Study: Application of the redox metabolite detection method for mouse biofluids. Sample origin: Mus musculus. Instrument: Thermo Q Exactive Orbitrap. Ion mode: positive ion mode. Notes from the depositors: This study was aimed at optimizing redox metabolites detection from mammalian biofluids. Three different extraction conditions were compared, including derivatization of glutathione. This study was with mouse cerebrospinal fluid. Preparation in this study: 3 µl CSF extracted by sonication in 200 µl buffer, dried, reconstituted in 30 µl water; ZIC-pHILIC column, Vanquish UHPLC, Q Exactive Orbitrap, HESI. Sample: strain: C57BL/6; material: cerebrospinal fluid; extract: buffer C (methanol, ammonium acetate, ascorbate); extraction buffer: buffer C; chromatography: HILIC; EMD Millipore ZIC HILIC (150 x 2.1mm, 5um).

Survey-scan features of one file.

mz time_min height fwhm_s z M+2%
129.066 11.14 1.8e4 9 - -
437.345 11.14 1.7e4 9 - -
112.039 11.18 7.7e4 13 - -
84.044 11.18 4.4e4 18 - -
305.097 11.18 4.3e4 11 - -
190.050 11.18 3.4e4 70 - -
179.064 11.18 2.7e4 37 - -
476.394 11.18 2.5e4 20 - -
448.290 11.18 2.2e4 42 - -
198.112 11.18 2.1e4 18 - -
252.123 11.18 2.1e4 53 - -
163.112 11.18 1.8e4 9 - -
350.326 11.18 1.5e4 9 - -
406.058 11.21 4.5e4 22 - -
101.071 11.21 3.7e4 59 - -
138.055 11.21 3.5e4 13 - -
280.104 11.21 3.0e4 28 - -
586.970 11.21 2.8e4 26 - -
128.071 11.21 2.8e4 28 - -
111.055 11.21 2.6e4 18 - -
79.021 11.21 2.6e4 13 - -
91.054 11.21 1.5e4 18 - -
136.062 11.25 3.0e4 85 - -
118.068 11.25 2.4e4 57 - -
251.046 11.25 2.1e4 11 - -
109.101 11.25 2.0e4 44 - -
415.211 11.25 2.0e4 15 - -
115.075 11.25 1.7e4 9 - -
427.095 11.29 6.8e4 13 - -
356.966 11.29 6.3e4 50 - -
404.995 11.29 6.1e4 31 - -
265.111 11.29 3.8e4 39 - -
532.384 11.29 3.2e4 37 - -
317.032 11.29 3.2e4 42 - -
434.943 11.29 2.4e4 26 - -
155.118 11.29 2.3e4 42 - -
600.519 11.29 2.1e4 13 - -
225.196 11.29 1.9e4 9 - -
580.958 11.29 1.8e4 11 - -
309.984 11.32 6.6e4 28 - -
